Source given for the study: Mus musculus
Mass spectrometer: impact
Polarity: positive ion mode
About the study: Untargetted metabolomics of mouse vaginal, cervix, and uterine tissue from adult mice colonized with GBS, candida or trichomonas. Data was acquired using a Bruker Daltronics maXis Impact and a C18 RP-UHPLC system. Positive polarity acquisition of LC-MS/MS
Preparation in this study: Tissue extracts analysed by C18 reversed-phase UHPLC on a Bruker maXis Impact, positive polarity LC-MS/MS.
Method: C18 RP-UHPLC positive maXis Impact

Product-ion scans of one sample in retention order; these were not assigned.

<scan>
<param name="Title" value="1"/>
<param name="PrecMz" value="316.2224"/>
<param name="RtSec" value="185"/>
<ms2>
<peak Mz="86.098" RelativeIntensity="1.000"/>
<peak Mz="157.134" RelativeIntensity="0.696"/>
<peak Mz="188.070" RelativeIntensity="0.390"/>
<peak Mz="120.081" RelativeIntensity="0.160"/>
<peak Mz="146.060" RelativeIntensity="0.153"/>
<peak Mz="202.109" RelativeIntensity="0.083"/>
<peak Mz="129.102" RelativeIntensity="0.077"/>
<peak Mz="110.072" RelativeIntensity="0.070"/>
<peak Mz="245.188" RelativeIntensity="0.068"/>
<peak Mz="170.060" RelativeIntensity="0.068"/>
</ms2>
</scan>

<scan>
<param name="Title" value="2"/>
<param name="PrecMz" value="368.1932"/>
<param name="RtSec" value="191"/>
<ms2>
<peak Mz="368.193" RelativeIntensity="1.000"/>
<peak Mz="319.096" RelativeIntensity="0.222"/>
<peak Mz="283.140" RelativeIntensity="0.187"/>
<peak Mz="301.084" RelativeIntensity="0.106"/>
<peak Mz="129.102" RelativeIntensity="0.058"/>
<peak Mz="120.080" RelativeIntensity="0.051"/>
<peak Mz="110.072" RelativeIntensity="0.042"/>
<peak Mz="178.123" RelativeIntensity="0.032"/>
<peak Mz="283.074" RelativeIntensity="0.032"/>
<peak Mz="86.098" RelativeIntensity="0.032"/>
</ms2>
</scan>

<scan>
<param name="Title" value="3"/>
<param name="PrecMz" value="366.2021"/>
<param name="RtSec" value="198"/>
<ms2>
<peak Mz="173.128" RelativeIntensity="1.000"/>
<peak Mz="120.080" RelativeIntensity="0.361"/>
<peak Mz="86.098" RelativeIntensity="0.319"/>
<peak Mz="129.102" RelativeIntensity="0.133"/>
<peak Mz="128.107" RelativeIntensity="0.098"/>
<peak Mz="70.068" RelativeIntensity="0.070"/>
<peak Mz="174.133" RelativeIntensity="0.063"/>
<peak Mz="166.087" RelativeIntensity="0.063"/>
<peak Mz="202.109" RelativeIntensity="0.060"/>
<peak Mz="340.091" RelativeIntensity="0.057"/>
</ms2>
</scan>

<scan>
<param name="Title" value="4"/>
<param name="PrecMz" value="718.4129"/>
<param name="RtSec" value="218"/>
<ms2>
<peak Mz="284.160" RelativeIntensity="1.000"/>
<peak Mz="266.150" RelativeIntensity="0.837"/>
<peak Mz="472.276" RelativeIntensity="0.792"/>
<peak Mz="383.228" RelativeIntensity="0.607"/>
<peak Mz="185.092" RelativeIntensity="0.512"/>
<peak Mz="167.082" RelativeIntensity="0.329"/>
<peak Mz="247.144" RelativeIntensity="0.277"/>
<peak Mz="219.149" RelativeIntensity="0.252"/>
<peak Mz="473.279" RelativeIntensity="0.244"/>
<peak Mz="355.233" RelativeIntensity="0.223"/>
</ms2>
</scan>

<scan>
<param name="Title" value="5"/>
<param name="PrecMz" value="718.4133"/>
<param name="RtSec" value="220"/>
<ms2>
<peak Mz="284.161" RelativeIntensity="1.000"/>
<peak Mz="266.150" RelativeIntensity="0.919"/>
<peak Mz="472.276" RelativeIntensity="0.718"/>
<peak Mz="383.228" RelativeIntensity="0.643"/>
<peak Mz="185.091" RelativeIntensity="0.441"/>
<peak Mz="167.081" RelativeIntensity="0.364"/>
<peak Mz="247.143" RelativeIntensity="0.300"/>
<peak Mz="219.149" RelativeIntensity="0.273"/>
<peak Mz="512.288" RelativeIntensity="0.238"/>
<peak Mz="355.235" RelativeIntensity="0.234"/>
</ms2>
</scan>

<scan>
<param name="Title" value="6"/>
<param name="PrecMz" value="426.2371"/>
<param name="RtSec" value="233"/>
<ms2>
<peak Mz="120.081" RelativeIntensity="1.000"/>
<peak Mz="86.098" RelativeIntensity="0.149"/>
<peak Mz="233.164" RelativeIntensity="0.129"/>
<peak Mz="121.084" RelativeIntensity="0.071"/>
<peak Mz="166.088" RelativeIntensity="0.055"/>
<peak Mz="202.107" RelativeIntensity="0.050"/>
<peak Mz="221.125" RelativeIntensity="0.043"/>
</ms2>
</scan>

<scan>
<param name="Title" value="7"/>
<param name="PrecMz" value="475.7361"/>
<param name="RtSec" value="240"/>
<ms2>
<peak Mz="86.097" RelativeIntensity="1.000"/>
<peak Mz="287.142" RelativeIntensity="0.599"/>
<peak Mz="174.058" RelativeIntensity="0.395"/>
<peak Mz="185.165" RelativeIntensity="0.366"/>
<peak Mz="146.062" RelativeIntensity="0.331"/>
<peak Mz="189.124" RelativeIntensity="0.185"/>
<peak Mz="104.052" RelativeIntensity="0.183"/>
<peak Mz="213.159" RelativeIntensity="0.154"/>
<peak Mz="120.080" RelativeIntensity="0.125"/>
<peak Mz="129.103" RelativeIntensity="0.124"/>
</ms2>
</scan>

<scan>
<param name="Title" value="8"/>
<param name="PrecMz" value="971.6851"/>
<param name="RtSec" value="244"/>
<ms2>
<peak Mz="189.123" RelativeIntensity="1.000"/>
<peak Mz="72.083" RelativeIntensity="0.340"/>
<peak Mz="487.172" RelativeIntensity="0.255"/>
<peak Mz="374.120" RelativeIntensity="0.250"/>
<peak Mz="243.098" RelativeIntensity="0.240"/>
<peak Mz="120.081" RelativeIntensity="0.164"/>
<peak Mz="86.099" RelativeIntensity="0.145"/>
<peak Mz="586.237" RelativeIntensity="0.143"/>
<peak Mz="356.109" RelativeIntensity="0.135"/>
<peak Mz="372.141" RelativeIntensity="0.123"/>
</ms2>
</scan>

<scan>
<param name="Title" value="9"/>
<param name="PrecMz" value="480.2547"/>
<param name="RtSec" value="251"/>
<ms2>
<peak Mz="188.049" RelativeIntensity="1.000"/>
<peak Mz="142.044" RelativeIntensity="0.789"/>
<peak Mz="113.018" RelativeIntensity="0.485"/>
<peak Mz="187.041" RelativeIntensity="0.343"/>
<peak Mz="480.250" RelativeIntensity="0.327"/>
<peak Mz="129.104" RelativeIntensity="0.243"/>
<peak Mz="151.112" RelativeIntensity="0.227"/>
<peak Mz="464.255" RelativeIntensity="0.180"/>
<peak Mz="120.083" RelativeIntensity="0.149"/>
<peak Mz="86.099" RelativeIntensity="0.144"/>
</ms2>
</scan>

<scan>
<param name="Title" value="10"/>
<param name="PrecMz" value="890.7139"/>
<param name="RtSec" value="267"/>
<ms2>
<peak Mz="129.102" RelativeIntensity="1.000"/>
<peak Mz="120.081" RelativeIntensity="0.640"/>
<peak Mz="86.098" RelativeIntensity="0.455"/>
<peak Mz="890.713" RelativeIntensity="0.321"/>
<peak Mz="237.124" RelativeIntensity="0.202"/>
<peak Mz="136.076" RelativeIntensity="0.196"/>
<peak Mz="84.082" RelativeIntensity="0.188"/>
<peak Mz="159.093" RelativeIntensity="0.160"/>
<peak Mz="242.185" RelativeIntensity="0.114"/>
<peak Mz="201.121" RelativeIntensity="0.111"/>
</ms2>
</scan>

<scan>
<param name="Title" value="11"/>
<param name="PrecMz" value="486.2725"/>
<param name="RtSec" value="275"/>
<ms2>
<peak Mz="486.274" RelativeIntensity="1.000"/>
<peak Mz="484.255" RelativeIntensity="0.149"/>
<peak Mz="184.074" RelativeIntensity="0.107"/>
<peak Mz="199.183" RelativeIntensity="0.084"/>
<peak Mz="86.098" RelativeIntensity="0.079"/>
<peak Mz="120.082" RelativeIntensity="0.045"/>
<peak Mz="104.105" RelativeIntensity="0.040"/>
<peak Mz="202.108" RelativeIntensity="0.038"/>
</ms2>
</scan>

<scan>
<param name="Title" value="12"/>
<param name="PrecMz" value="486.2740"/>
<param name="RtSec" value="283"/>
<ms2>
<peak Mz="486.274" RelativeIntensity="1.000"/>
<peak Mz="184.073" RelativeIntensity="0.184"/>
<peak Mz="484.252" RelativeIntensity="0.093"/>
<peak Mz="484.298" RelativeIntensity="0.078"/>
<peak Mz="104.108" RelativeIntensity="0.044"/>
<peak Mz="134.054" RelativeIntensity="0.042"/>
</ms2>
</scan>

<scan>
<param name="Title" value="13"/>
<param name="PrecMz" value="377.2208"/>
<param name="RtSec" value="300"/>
<ms2>
<peak Mz="377.220" RelativeIntensity="1.000"/>
<peak Mz="375.204" RelativeIntensity="0.122"/>
<peak Mz="331.213" RelativeIntensity="0.023"/>
</ms2>
</scan>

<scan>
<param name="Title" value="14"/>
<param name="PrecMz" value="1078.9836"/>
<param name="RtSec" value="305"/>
<ms2>
<peak Mz="120.081" RelativeIntensity="1.000"/>
<peak Mz="129.103" RelativeIntensity="0.769"/>
<peak Mz="326.172" RelativeIntensity="0.365"/>
<peak Mz="611.307" RelativeIntensity="0.354"/>
<peak Mz="281.111" RelativeIntensity="0.332"/>
<peak Mz="240.134" RelativeIntensity="0.316"/>
<peak Mz="263.101" RelativeIntensity="0.315"/>
<peak Mz="86.098" RelativeIntensity="0.291"/>
<peak Mz="428.182" RelativeIntensity="0.278"/>
<peak Mz="235.109" RelativeIntensity="0.219"/>
</ms2>
</scan>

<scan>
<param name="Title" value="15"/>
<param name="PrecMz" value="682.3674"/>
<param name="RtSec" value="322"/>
<ms2>
<peak Mz="247.111" RelativeIntensity="1.000"/>
<peak Mz="248.113" RelativeIntensity="0.130"/>
<peak Mz="121.044" RelativeIntensity="0.104"/>
<peak Mz="232.075" RelativeIntensity="0.076"/>
<peak Mz="215.049" RelativeIntensity="0.067"/>
<peak Mz="70.068" RelativeIntensity="0.047"/>
<peak Mz="204.082" RelativeIntensity="0.046"/>
<peak Mz="436.264" RelativeIntensity="0.045"/>
<peak Mz="150.060" RelativeIntensity="0.042"/>
</ms2>
</scan>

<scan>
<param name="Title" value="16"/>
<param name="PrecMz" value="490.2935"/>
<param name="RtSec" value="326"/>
<ms2>
<peak Mz="184.073" RelativeIntensity="1.000"/>
<peak Mz="488.288" RelativeIntensity="0.205"/>
<peak Mz="104.108" RelativeIntensity="0.200"/>
<peak Mz="490.296" RelativeIntensity="0.149"/>
<peak Mz="429.200" RelativeIntensity="0.133"/>
<peak Mz="125.001" RelativeIntensity="0.105"/>
<peak Mz="86.095" RelativeIntensity="0.070"/>
<peak Mz="185.076" RelativeIntensity="0.052"/>
</ms2>
</scan>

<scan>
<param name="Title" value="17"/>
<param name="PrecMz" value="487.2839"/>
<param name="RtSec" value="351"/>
<ms2>
<peak Mz="431.217" RelativeIntensity="1.000"/>
<peak Mz="104.108" RelativeIntensity="0.497"/>
<peak Mz="285.243" RelativeIntensity="0.250"/>
<peak Mz="146.982" RelativeIntensity="0.184"/>
<peak Mz="432.220" RelativeIntensity="0.138"/>
<peak Mz="86.098" RelativeIntensity="0.067"/>
<peak Mz="450.299" RelativeIntensity="0.062"/>
</ms2>
</scan>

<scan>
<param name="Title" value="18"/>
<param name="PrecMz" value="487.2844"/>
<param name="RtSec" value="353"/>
<ms2>
<peak Mz="431.219" RelativeIntensity="1.000"/>
<peak Mz="104.109" RelativeIntensity="0.248"/>
<peak Mz="285.243" RelativeIntensity="0.213"/>
<peak Mz="146.982" RelativeIntensity="0.209"/>
<peak Mz="471.183" RelativeIntensity="0.174"/>
<peak Mz="184.074" RelativeIntensity="0.151"/>
<peak Mz="432.217" RelativeIntensity="0.118"/>
<peak Mz="453.177" RelativeIntensity="0.068"/>
<peak Mz="86.097" RelativeIntensity="0.052"/>
<peak Mz="335.189" RelativeIntensity="0.051"/>
</ms2>
</scan>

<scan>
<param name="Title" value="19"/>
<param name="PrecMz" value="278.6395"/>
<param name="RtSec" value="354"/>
<ms2>
<peak Mz="184.073" RelativeIntensity="1.000"/>
<peak Mz="104.108" RelativeIntensity="0.481"/>
<peak Mz="125.000" RelativeIntensity="0.321"/>
<peak Mz="154.942" RelativeIntensity="0.282"/>
<peak Mz="131.002" RelativeIntensity="0.217"/>
<peak Mz="198.968" RelativeIntensity="0.196"/>
<peak Mz="216.979" RelativeIntensity="0.194"/>
<peak Mz="172.953" RelativeIntensity="0.187"/>
<peak Mz="149.012" RelativeIntensity="0.177"/>
<peak Mz="86.098" RelativeIntensity="0.162"/>
</ms2>
</scan>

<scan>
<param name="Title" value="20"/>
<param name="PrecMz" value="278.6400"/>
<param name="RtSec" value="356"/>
<ms2>
<peak Mz="184.073" RelativeIntensity="1.000"/>
<peak Mz="104.108" RelativeIntensity="0.557"/>
<peak Mz="125.001" RelativeIntensity="0.275"/>
<peak Mz="216.979" RelativeIntensity="0.273"/>
<peak Mz="198.969" RelativeIntensity="0.260"/>
<peak Mz="136.932" RelativeIntensity="0.255"/>
<peak Mz="154.942" RelativeIntensity="0.241"/>
<peak Mz="131.002" RelativeIntensity="0.220"/>
<peak Mz="112.992" RelativeIntensity="0.209"/>
<peak Mz="180.958" RelativeIntensity="0.203"/>
</ms2>
</scan>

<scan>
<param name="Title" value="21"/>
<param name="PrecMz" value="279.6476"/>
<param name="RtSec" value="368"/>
<ms2>
<peak Mz="184.073" RelativeIntensity="1.000"/>
<peak Mz="125.000" RelativeIntensity="0.653"/>
<peak Mz="240.099" RelativeIntensity="0.247"/>
<peak Mz="104.108" RelativeIntensity="0.242"/>
<peak Mz="86.098" RelativeIntensity="0.229"/>
<peak Mz="198.968" RelativeIntensity="0.219"/>
<peak Mz="216.978" RelativeIntensity="0.176"/>
<peak Mz="154.941" RelativeIntensity="0.173"/>
<peak Mz="136.931" RelativeIntensity="0.172"/>
<peak Mz="180.958" RelativeIntensity="0.150"/>
</ms2>
</scan>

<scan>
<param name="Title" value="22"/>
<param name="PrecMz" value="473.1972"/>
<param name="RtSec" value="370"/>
<ms2>
<peak Mz="337.274" RelativeIntensity="1.000"/>
<peak Mz="306.279" RelativeIntensity="0.257"/>
<peak Mz="473.199" RelativeIntensity="0.189"/>
<peak Mz="337.207" RelativeIntensity="0.070"/>
<peak Mz="95.087" RelativeIntensity="0.060"/>
<peak Mz="109.102" RelativeIntensity="0.050"/>
<peak Mz="263.237" RelativeIntensity="0.047"/>
<peak Mz="81.072" RelativeIntensity="0.043"/>
<peak Mz="107.088" RelativeIntensity="0.042"/>
<peak Mz="98.986" RelativeIntensity="0.041"/>
</ms2>
</scan>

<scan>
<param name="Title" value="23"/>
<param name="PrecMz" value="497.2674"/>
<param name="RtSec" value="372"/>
<ms2>
<peak Mz="457.233" RelativeIntensity="1.000"/>
<peak Mz="473.198" RelativeIntensity="0.647"/>
<peak Mz="337.274" RelativeIntensity="0.326"/>
<peak Mz="474.200" RelativeIntensity="0.174"/>
<peak Mz="458.236" RelativeIntensity="0.171"/>
<peak Mz="439.222" RelativeIntensity="0.144"/>
<peak Mz="195.002" RelativeIntensity="0.131"/>
<peak Mz="184.073" RelativeIntensity="0.103"/>
<peak Mz="337.206" RelativeIntensity="0.093"/>
<peak Mz="120.966" RelativeIntensity="0.078"/>
</ms2>
</scan>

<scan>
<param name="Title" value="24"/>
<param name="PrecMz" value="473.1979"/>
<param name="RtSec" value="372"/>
<ms2>
<peak Mz="337.274" RelativeIntensity="1.000"/>
<peak Mz="306.279" RelativeIntensity="0.252"/>
<peak Mz="473.198" RelativeIntensity="0.115"/>
<peak Mz="95.087" RelativeIntensity="0.076"/>
<peak Mz="81.072" RelativeIntensity="0.072"/>
<peak Mz="109.102" RelativeIntensity="0.066"/>
<peak Mz="98.985" RelativeIntensity="0.052"/>
<peak Mz="337.212" RelativeIntensity="0.046"/>
<peak Mz="263.238" RelativeIntensity="0.043"/>
</ms2>
</scan>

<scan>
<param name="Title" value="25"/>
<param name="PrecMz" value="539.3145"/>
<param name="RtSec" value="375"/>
<ms2>
<peak Mz="483.249" RelativeIntensity="1.000"/>
<peak Mz="104.108" RelativeIntensity="0.455"/>
<peak Mz="146.982" RelativeIntensity="0.201"/>
<peak Mz="184.073" RelativeIntensity="0.181"/>
<peak Mz="484.252" RelativeIntensity="0.172"/>
<peak Mz="337.274" RelativeIntensity="0.143"/>
<peak Mz="86.098" RelativeIntensity="0.071"/>
<peak Mz="502.328" RelativeIntensity="0.057"/>
<peak Mz="473.199" RelativeIntensity="0.049"/>
</ms2>
</scan>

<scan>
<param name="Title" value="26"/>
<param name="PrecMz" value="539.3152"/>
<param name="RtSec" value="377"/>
<ms2>
<peak Mz="184.073" RelativeIntensity="1.000"/>
<peak Mz="483.250" RelativeIntensity="0.360"/>
<peak Mz="104.108" RelativeIntensity="0.139"/>
<peak Mz="146.982" RelativeIntensity="0.083"/>
<peak Mz="185.077" RelativeIntensity="0.065"/>
<peak Mz="484.252" RelativeIntensity="0.058"/>
<peak Mz="86.098" RelativeIntensity="0.051"/>
<peak Mz="337.274" RelativeIntensity="0.051"/>
</ms2>
</scan>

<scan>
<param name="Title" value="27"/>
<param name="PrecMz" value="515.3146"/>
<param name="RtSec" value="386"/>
<ms2>
<peak Mz="459.249" RelativeIntensity="1.000"/>
<peak Mz="104.108" RelativeIntensity="0.449"/>
<peak Mz="313.274" RelativeIntensity="0.223"/>
<peak Mz="146.982" RelativeIntensity="0.176"/>
<peak Mz="460.252" RelativeIntensity="0.152"/>
<peak Mz="478.330" RelativeIntensity="0.063"/>
<peak Mz="86.098" RelativeIntensity="0.061"/>
<peak Mz="184.073" RelativeIntensity="0.041"/>
</ms2>
</scan>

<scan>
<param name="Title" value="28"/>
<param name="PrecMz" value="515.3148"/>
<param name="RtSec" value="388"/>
<ms2>
<peak Mz="459.249" RelativeIntensity="1.000"/>
<peak Mz="104.108" RelativeIntensity="0.363"/>
<peak Mz="146.983" RelativeIntensity="0.207"/>
<peak Mz="313.274" RelativeIntensity="0.193"/>
<peak Mz="460.252" RelativeIntensity="0.152"/>
<peak Mz="86.098" RelativeIntensity="0.068"/>
<peak Mz="379.284" RelativeIntensity="0.063"/>
<peak Mz="184.073" RelativeIntensity="0.054"/>
</ms2>
</scan>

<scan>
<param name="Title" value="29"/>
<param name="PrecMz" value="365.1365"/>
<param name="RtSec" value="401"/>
<ms2>
<peak Mz="363.299" RelativeIntensity="1.000"/>
<peak Mz="365.139" RelativeIntensity="0.406"/>
</ms2>
</scan>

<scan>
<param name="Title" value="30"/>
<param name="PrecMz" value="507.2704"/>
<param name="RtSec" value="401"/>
<ms2>
<peak Mz="184.073" RelativeIntensity="1.000"/>
<peak Mz="339.290" RelativeIntensity="0.743"/>
<peak Mz="104.108" RelativeIntensity="0.565"/>
<peak Mz="195.003" RelativeIntensity="0.206"/>
<peak Mz="507.271" RelativeIntensity="0.203"/>
<peak Mz="313.274" RelativeIntensity="0.160"/>
<peak Mz="72.083" RelativeIntensity="0.130"/>
<peak Mz="337.276" RelativeIntensity="0.120"/>
<peak Mz="125.000" RelativeIntensity="0.111"/>
<peak Mz="176.993" RelativeIntensity="0.095"/>
</ms2>
</scan>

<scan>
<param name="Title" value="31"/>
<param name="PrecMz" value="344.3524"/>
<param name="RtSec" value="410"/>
<ms2>
<peak Mz="344.352" RelativeIntensity="1.000"/>
<peak Mz="326.340" RelativeIntensity="0.117"/>
<peak Mz="88.077" RelativeIntensity="0.062"/>
<peak Mz="106.087" RelativeIntensity="0.049"/>
<peak Mz="102.091" RelativeIntensity="0.032"/>
<peak Mz="300.325" RelativeIntensity="0.018"/>
<peak Mz="342.246" RelativeIntensity="0.015"/>
<peak Mz="296.246" RelativeIntensity="0.015"/>
<peak Mz="327.341" RelativeIntensity="0.014"/>
<peak Mz="328.345" RelativeIntensity="0.013"/>
</ms2>
</scan>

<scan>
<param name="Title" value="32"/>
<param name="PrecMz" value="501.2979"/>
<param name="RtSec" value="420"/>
<ms2>
<peak Mz="461.263" RelativeIntensity="1.000"/>
<peak Mz="341.304" RelativeIntensity="0.383"/>
<peak Mz="462.267" RelativeIntensity="0.172"/>
<peak Mz="195.002" RelativeIntensity="0.123"/>
<peak Mz="443.254" RelativeIntensity="0.112"/>
<peak Mz="477.229" RelativeIntensity="0.105"/>
<peak Mz="308.943" RelativeIntensity="0.075"/>
<peak Mz="120.966" RelativeIntensity="0.066"/>
<peak Mz="342.309" RelativeIntensity="0.064"/>
<peak Mz="327.290" RelativeIntensity="0.059"/>
</ms2>
</scan>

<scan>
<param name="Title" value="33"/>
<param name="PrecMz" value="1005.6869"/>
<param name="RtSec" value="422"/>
<ms2>
<peak Mz="524.371" RelativeIntensity="1.000"/>
<peak Mz="525.375" RelativeIntensity="0.280"/>
<peak Mz="184.073" RelativeIntensity="0.115"/>
<peak Mz="104.108" RelativeIntensity="0.063"/>
<peak Mz="526.377" RelativeIntensity="0.049"/>
</ms2>
</scan>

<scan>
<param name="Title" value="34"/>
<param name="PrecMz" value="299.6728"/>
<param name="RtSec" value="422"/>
<ms2>
<peak Mz="184.073" RelativeIntensity="1.000"/>
<peak Mz="104.108" RelativeIntensity="0.578"/>
<peak Mz="112.992" RelativeIntensity="0.338"/>
<peak Mz="198.967" RelativeIntensity="0.327"/>
<peak Mz="131.002" RelativeIntensity="0.323"/>
<peak Mz="154.942" RelativeIntensity="0.312"/>
<peak Mz="172.951" RelativeIntensity="0.310"/>
<peak Mz="136.932" RelativeIntensity="0.305"/>
<peak Mz="228.979" RelativeIntensity="0.223"/>
<peak Mz="149.013" RelativeIntensity="0.220"/>
</ms2>
</scan>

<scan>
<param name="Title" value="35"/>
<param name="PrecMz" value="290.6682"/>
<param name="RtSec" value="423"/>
<ms2>
<peak Mz="184.074" RelativeIntensity="1.000"/>
<peak Mz="112.992" RelativeIntensity="0.402"/>
<peak Mz="104.108" RelativeIntensity="0.380"/>
<peak Mz="149.013" RelativeIntensity="0.240"/>
<peak Mz="198.966" RelativeIntensity="0.222"/>
<peak Mz="216.976" RelativeIntensity="0.184"/>
<peak Mz="210.969" RelativeIntensity="0.157"/>
<peak Mz="125.000" RelativeIntensity="0.151"/>
<peak Mz="136.929" RelativeIntensity="0.146"/>
<peak Mz="228.980" RelativeIntensity="0.142"/>
</ms2>
</scan>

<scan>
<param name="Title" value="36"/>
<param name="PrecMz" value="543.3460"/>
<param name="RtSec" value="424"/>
<ms2>
<peak Mz="487.280" RelativeIntensity="1.000"/>
<peak Mz="104.108" RelativeIntensity="0.383"/>
<peak Mz="341.306" RelativeIntensity="0.183"/>
<peak Mz="146.982" RelativeIntensity="0.169"/>
<peak Mz="488.284" RelativeIntensity="0.169"/>
<peak Mz="86.098" RelativeIntensity="0.055"/>
<peak Mz="506.361" RelativeIntensity="0.044"/>
</ms2>
</scan>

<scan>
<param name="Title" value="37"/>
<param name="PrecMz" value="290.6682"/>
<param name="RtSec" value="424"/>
<ms2>
<peak Mz="184.075" RelativeIntensity="1.000"/>
<peak Mz="104.108" RelativeIntensity="0.491"/>
<peak Mz="112.993" RelativeIntensity="0.394"/>
<peak Mz="139.034" RelativeIntensity="0.208"/>
<peak Mz="216.976" RelativeIntensity="0.202"/>
<peak Mz="172.954" RelativeIntensity="0.195"/>
<peak Mz="198.965" RelativeIntensity="0.192"/>
<peak Mz="240.099" RelativeIntensity="0.192"/>
<peak Mz="256.003" RelativeIntensity="0.192"/>
<peak Mz="180.956" RelativeIntensity="0.186"/>
</ms2>
</scan>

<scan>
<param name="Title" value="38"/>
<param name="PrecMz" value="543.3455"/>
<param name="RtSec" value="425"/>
<ms2>
<peak Mz="487.280" RelativeIntensity="1.000"/>
<peak Mz="104.108" RelativeIntensity="0.427"/>
<peak Mz="341.306" RelativeIntensity="0.187"/>
<peak Mz="146.982" RelativeIntensity="0.176"/>
<peak Mz="488.284" RelativeIntensity="0.155"/>
<peak Mz="86.098" RelativeIntensity="0.053"/>
<peak Mz="506.360" RelativeIntensity="0.048"/>
</ms2>
</scan>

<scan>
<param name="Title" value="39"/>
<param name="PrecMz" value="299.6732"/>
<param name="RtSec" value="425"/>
<ms2>
<peak Mz="184.073" RelativeIntensity="1.000"/>
<peak Mz="104.108" RelativeIntensity="0.405"/>
<peak Mz="216.978" RelativeIntensity="0.221"/>
<peak Mz="112.991" RelativeIntensity="0.218"/>
<peak Mz="131.001" RelativeIntensity="0.196"/>
<peak Mz="198.968" RelativeIntensity="0.166"/>
<peak Mz="228.979" RelativeIntensity="0.150"/>
<peak Mz="162.948" RelativeIntensity="0.142"/>
<peak Mz="124.999" RelativeIntensity="0.128"/>
<peak Mz="180.960" RelativeIntensity="0.116"/>
</ms2>
</scan>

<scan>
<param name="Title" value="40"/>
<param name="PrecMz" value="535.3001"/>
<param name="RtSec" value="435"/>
<ms2>
<peak Mz="184.073" RelativeIntensity="1.000"/>
<peak Mz="195.003" RelativeIntensity="0.499"/>
<peak Mz="341.306" RelativeIntensity="0.348"/>
<peak Mz="535.301" RelativeIntensity="0.319"/>
<peak Mz="473.301" RelativeIntensity="0.239"/>
<peak Mz="176.992" RelativeIntensity="0.168"/>
<peak Mz="104.108" RelativeIntensity="0.136"/>
<peak Mz="474.303" RelativeIntensity="0.107"/>
<peak Mz="342.308" RelativeIntensity="0.085"/>
<peak Mz="125.000" RelativeIntensity="0.047"/>
</ms2>
</scan>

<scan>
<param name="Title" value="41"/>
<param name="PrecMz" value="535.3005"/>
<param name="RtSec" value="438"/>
<ms2>
<peak Mz="195.003" RelativeIntensity="1.000"/>
<peak Mz="535.301" RelativeIntensity="0.902"/>
<peak Mz="341.304" RelativeIntensity="0.623"/>
<peak Mz="184.073" RelativeIntensity="0.545"/>
<peak Mz="176.992" RelativeIntensity="0.400"/>
<peak Mz="342.308" RelativeIntensity="0.172"/>
<peak Mz="104.107" RelativeIntensity="0.146"/>
<peak Mz="443.254" RelativeIntensity="0.128"/>
<peak Mz="269.040" RelativeIntensity="0.118"/>
<peak Mz="461.264" RelativeIntensity="0.078"/>
</ms2>
</scan>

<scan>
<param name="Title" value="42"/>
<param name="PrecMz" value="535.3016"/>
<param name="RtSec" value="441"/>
<ms2>
<peak Mz="184.073" RelativeIntensity="1.000"/>
<peak Mz="535.301" RelativeIntensity="0.686"/>
<peak Mz="195.003" RelativeIntensity="0.677"/>
<peak Mz="341.305" RelativeIntensity="0.472"/>
<peak Mz="104.108" RelativeIntensity="0.388"/>
<peak Mz="176.993" RelativeIntensity="0.273"/>
<peak Mz="342.308" RelativeIntensity="0.107"/>
<peak Mz="269.039" RelativeIntensity="0.104"/>
<peak Mz="443.251" RelativeIntensity="0.086"/>
<peak Mz="125.000" RelativeIntensity="0.070"/>
</ms2>
</scan>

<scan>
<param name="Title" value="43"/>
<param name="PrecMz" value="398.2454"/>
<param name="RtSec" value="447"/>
<ms2>
<peak Mz="398.245" RelativeIntensity="1.000"/>
<peak Mz="337.207" RelativeIntensity="0.115"/>
<peak Mz="184.072" RelativeIntensity="0.107"/>
<peak Mz="331.209" RelativeIntensity="0.050"/>
<peak Mz="396.227" RelativeIntensity="0.044"/>
<peak Mz="339.220" RelativeIntensity="0.042"/>
<peak Mz="340.359" RelativeIntensity="0.038"/>
</ms2>
</scan>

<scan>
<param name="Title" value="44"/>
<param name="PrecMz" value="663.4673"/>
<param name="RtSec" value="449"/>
<ms2>
<peak Mz="663.466" RelativeIntensity="1.000"/>
<peak Mz="184.074" RelativeIntensity="0.176"/>
<peak Mz="524.502" RelativeIntensity="0.088"/>
<peak Mz="519.460" RelativeIntensity="0.039"/>
<peak Mz="525.508" RelativeIntensity="0.031"/>
<peak Mz="622.036" RelativeIntensity="0.025"/>
<peak Mz="520.470" RelativeIntensity="0.019"/>
<peak Mz="506.494" RelativeIntensity="0.017"/>
<peak Mz="523.401" RelativeIntensity="0.010"/>
<peak Mz="284.334" RelativeIntensity="0.010"/>
</ms2>
</scan>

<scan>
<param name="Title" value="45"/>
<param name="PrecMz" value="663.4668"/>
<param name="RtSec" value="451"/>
<ms2>
<peak Mz="524.505" RelativeIntensity="1.000"/>
<peak Mz="663.465" RelativeIntensity="0.842"/>
<peak Mz="525.510" RelativeIntensity="0.343"/>
<peak Mz="184.073" RelativeIntensity="0.330"/>
<peak Mz="520.471" RelativeIntensity="0.111"/>
<peak Mz="526.511" RelativeIntensity="0.086"/>
<peak Mz="506.489" RelativeIntensity="0.078"/>
<peak Mz="622.036" RelativeIntensity="0.076"/>
<peak Mz="284.337" RelativeIntensity="0.044"/>
<peak Mz="521.481" RelativeIntensity="0.044"/>
</ms2>
</scan>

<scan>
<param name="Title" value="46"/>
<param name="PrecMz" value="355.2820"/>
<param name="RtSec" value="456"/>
<ms2>
<peak Mz="355.282" RelativeIntensity="1.000"/>
<peak Mz="317.180" RelativeIntensity="0.044"/>
<peak Mz="184.074" RelativeIntensity="0.034"/>
<peak Mz="335.190" RelativeIntensity="0.029"/>
<peak Mz="340.361" RelativeIntensity="0.026"/>
<peak Mz="264.268" RelativeIntensity="0.020"/>
<peak Mz="95.087" RelativeIntensity="0.017"/>
<peak Mz="93.072" RelativeIntensity="0.015"/>
<peak Mz="282.316" RelativeIntensity="0.011"/>
</ms2>
</scan>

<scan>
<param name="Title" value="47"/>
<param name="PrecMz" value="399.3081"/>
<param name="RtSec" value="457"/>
<ms2>
<peak Mz="399.308" RelativeIntensity="1.000"/>
<peak Mz="175.015" RelativeIntensity="0.052"/>
<peak Mz="311.294" RelativeIntensity="0.037"/>
<peak Mz="231.080" RelativeIntensity="0.032"/>
<peak Mz="337.205" RelativeIntensity="0.025"/>
<peak Mz="184.069" RelativeIntensity="0.011"/>
<peak Mz="119.086" RelativeIntensity="0.011"/>
<peak Mz="339.218" RelativeIntensity="0.010"/>
<peak Mz="217.107" RelativeIntensity="0.010"/>
<peak Mz="163.010" RelativeIntensity="0.009"/>
</ms2>
</scan>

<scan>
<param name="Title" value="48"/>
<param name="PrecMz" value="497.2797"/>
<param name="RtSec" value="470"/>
<ms2>
<peak Mz="497.279" RelativeIntensity="1.000"/>
<peak Mz="371.264" RelativeIntensity="0.280"/>
<peak Mz="441.218" RelativeIntensity="0.245"/>
<peak Mz="362.259" RelativeIntensity="0.146"/>
<peak Mz="380.272" RelativeIntensity="0.129"/>
<peak Mz="184.072" RelativeIntensity="0.126"/>
<peak Mz="362.763" RelativeIntensity="0.078"/>
<peak Mz="264.265" RelativeIntensity="0.077"/>
<peak Mz="371.765" RelativeIntensity="0.077"/>
<peak Mz="494.568" RelativeIntensity="0.072"/>
</ms2>
</scan>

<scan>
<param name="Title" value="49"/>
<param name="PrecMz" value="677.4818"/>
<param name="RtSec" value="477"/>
<ms2>
<peak Mz="677.482" RelativeIntensity="1.000"/>
<peak Mz="538.519" RelativeIntensity="0.645"/>
<peak Mz="536.502" RelativeIntensity="0.600"/>
<peak Mz="534.487" RelativeIntensity="0.391"/>
<peak Mz="537.506" RelativeIntensity="0.271"/>
<peak Mz="184.073" RelativeIntensity="0.173"/>
<peak Mz="539.523" RelativeIntensity="0.163"/>
<peak Mz="535.490" RelativeIntensity="0.135"/>
<peak Mz="520.510" RelativeIntensity="0.118"/>
<peak Mz="518.494" RelativeIntensity="0.058"/>
</ms2>
</scan>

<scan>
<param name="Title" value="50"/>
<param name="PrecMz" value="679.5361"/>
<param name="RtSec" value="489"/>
<ms2>
<peak Mz="538.519" RelativeIntensity="1.000"/>
<peak Mz="536.503" RelativeIntensity="0.498"/>
<peak Mz="539.523" RelativeIntensity="0.362"/>
<peak Mz="520.507" RelativeIntensity="0.233"/>
<peak Mz="537.506" RelativeIntensity="0.194"/>
<peak Mz="184.073" RelativeIntensity="0.134"/>
<peak Mz="521.514" RelativeIntensity="0.116"/>
<peak Mz="350.301" RelativeIntensity="0.073"/>
<peak Mz="540.527" RelativeIntensity="0.043"/>
</ms2>
</scan>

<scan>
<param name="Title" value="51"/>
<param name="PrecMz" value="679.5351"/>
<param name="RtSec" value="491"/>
<ms2>
<peak Mz="536.503" RelativeIntensity="1.000"/>
<peak Mz="538.517" RelativeIntensity="0.491"/>
<peak Mz="581.243" RelativeIntensity="0.421"/>
<peak Mz="537.507" RelativeIntensity="0.336"/>
<peak Mz="637.305" RelativeIntensity="0.295"/>
<peak Mz="539.523" RelativeIntensity="0.168"/>
<peak Mz="184.073" RelativeIntensity="0.156"/>
<peak Mz="520.506" RelativeIntensity="0.116"/>
<peak Mz="638.303" RelativeIntensity="0.109"/>
<peak Mz="525.179" RelativeIntensity="0.091"/>
</ms2>
</scan>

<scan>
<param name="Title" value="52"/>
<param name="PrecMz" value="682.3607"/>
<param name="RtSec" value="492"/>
<ms2>
<peak Mz="538.518" RelativeIntensity="1.000"/>
<peak Mz="581.243" RelativeIntensity="0.638"/>
<peak Mz="637.303" RelativeIntensity="0.576"/>
<peak Mz="539.518" RelativeIntensity="0.491"/>
<peak Mz="184.073" RelativeIntensity="0.461"/>
<peak Mz="638.307" RelativeIntensity="0.378"/>
<peak Mz="582.245" RelativeIntensity="0.362"/>
<peak Mz="520.503" RelativeIntensity="0.285"/>
<peak Mz="544.509" RelativeIntensity="0.253"/>
<peak Mz="540.523" RelativeIntensity="0.126"/>
</ms2>
</scan>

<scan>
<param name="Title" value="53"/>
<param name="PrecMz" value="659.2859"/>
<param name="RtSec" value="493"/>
<ms2>
<peak Mz="659.287" RelativeIntensity="1.000"/>
<peak Mz="184.072" RelativeIntensity="0.112"/>
<peak Mz="515.465" RelativeIntensity="0.038"/>
<peak Mz="656.057" RelativeIntensity="0.033"/>
<peak Mz="518.458" RelativeIntensity="0.032"/>
<peak Mz="145.103" RelativeIntensity="0.030"/>
</ms2>
</scan>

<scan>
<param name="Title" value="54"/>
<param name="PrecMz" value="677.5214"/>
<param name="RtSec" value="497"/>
<ms2>
<peak Mz="536.503" RelativeIntensity="1.000"/>
<peak Mz="537.506" RelativeIntensity="0.339"/>
<peak Mz="538.510" RelativeIntensity="0.101"/>
<peak Mz="184.073" RelativeIntensity="0.081"/>
<peak Mz="518.493" RelativeIntensity="0.061"/>
</ms2>
</scan>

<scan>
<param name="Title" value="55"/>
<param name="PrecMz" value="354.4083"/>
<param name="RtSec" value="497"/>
<ms2>
<peak Mz="354.407" RelativeIntensity="1.000"/>
<peak Mz="184.073" RelativeIntensity="0.310"/>
<peak Mz="264.268" RelativeIntensity="0.121"/>
<peak Mz="124.998" RelativeIntensity="0.051"/>
<peak Mz="130.159" RelativeIntensity="0.037"/>
</ms2>
</scan>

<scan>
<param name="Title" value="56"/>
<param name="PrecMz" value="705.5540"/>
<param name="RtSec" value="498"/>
<ms2>
<peak Mz="184.073" RelativeIntensity="1.000"/>
<peak Mz="564.534" RelativeIntensity="0.670"/>
<peak Mz="565.537" RelativeIntensity="0.282"/>
<peak Mz="546.523" RelativeIntensity="0.167"/>
<peak Mz="547.527" RelativeIntensity="0.071"/>
<peak Mz="185.076" RelativeIntensity="0.058"/>
<peak Mz="566.540" RelativeIntensity="0.046"/>
<peak Mz="562.517" RelativeIntensity="0.041"/>
</ms2>
</scan>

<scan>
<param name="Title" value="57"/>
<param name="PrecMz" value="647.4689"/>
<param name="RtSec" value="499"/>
<ms2>
<peak Mz="647.469" RelativeIntensity="1.000"/>
<peak Mz="184.073" RelativeIntensity="0.902"/>
<peak Mz="146.982" RelativeIntensity="0.746"/>
<peak Mz="439.377" RelativeIntensity="0.331"/>
<peak Mz="644.423" RelativeIntensity="0.277"/>
<peak Mz="585.351" RelativeIntensity="0.260"/>
<peak Mz="461.360" RelativeIntensity="0.229"/>
<peak Mz="645.427" RelativeIntensity="0.166"/>
<peak Mz="440.380" RelativeIntensity="0.143"/>
<peak Mz="586.354" RelativeIntensity="0.110"/>
</ms2>
</scan>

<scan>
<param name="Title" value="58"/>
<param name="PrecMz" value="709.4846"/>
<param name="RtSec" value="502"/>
<ms2>
<peak Mz="184.073" RelativeIntensity="1.000"/>
<peak Mz="565.536" RelativeIntensity="0.807"/>
<peak Mz="709.488" RelativeIntensity="0.626"/>
<peak Mz="566.544" RelativeIntensity="0.409"/>
<peak Mz="564.532" RelativeIntensity="0.287"/>
<peak Mz="547.526" RelativeIntensity="0.237"/>
<peak Mz="146.982" RelativeIntensity="0.178"/>
<peak Mz="562.416" RelativeIntensity="0.169"/>
<peak Mz="185.077" RelativeIntensity="0.166"/>
<peak Mz="527.370" RelativeIntensity="0.120"/>
</ms2>
</scan>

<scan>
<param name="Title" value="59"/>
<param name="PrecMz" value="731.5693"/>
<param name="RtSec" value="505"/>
<ms2>
<peak Mz="184.073" RelativeIntensity="1.000"/>
<peak Mz="590.549" RelativeIntensity="0.617"/>
<peak Mz="591.552" RelativeIntensity="0.255"/>
<peak Mz="572.539" RelativeIntensity="0.147"/>
<peak Mz="591.503" RelativeIntensity="0.059"/>
<peak Mz="592.556" RelativeIntensity="0.056"/>
<peak Mz="185.077" RelativeIntensity="0.050"/>
<peak Mz="573.542" RelativeIntensity="0.046"/>
</ms2>
</scan>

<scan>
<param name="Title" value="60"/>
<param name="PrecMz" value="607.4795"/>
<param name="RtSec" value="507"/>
<ms2>
<peak Mz="466.461" RelativeIntensity="1.000"/>
<peak Mz="467.464" RelativeIntensity="0.326"/>
<peak Mz="327.226" RelativeIntensity="0.173"/>
<peak Mz="468.466" RelativeIntensity="0.052"/>
<peak Mz="184.072" RelativeIntensity="0.047"/>
<peak Mz="448.450" RelativeIntensity="0.044"/>
</ms2>
</scan>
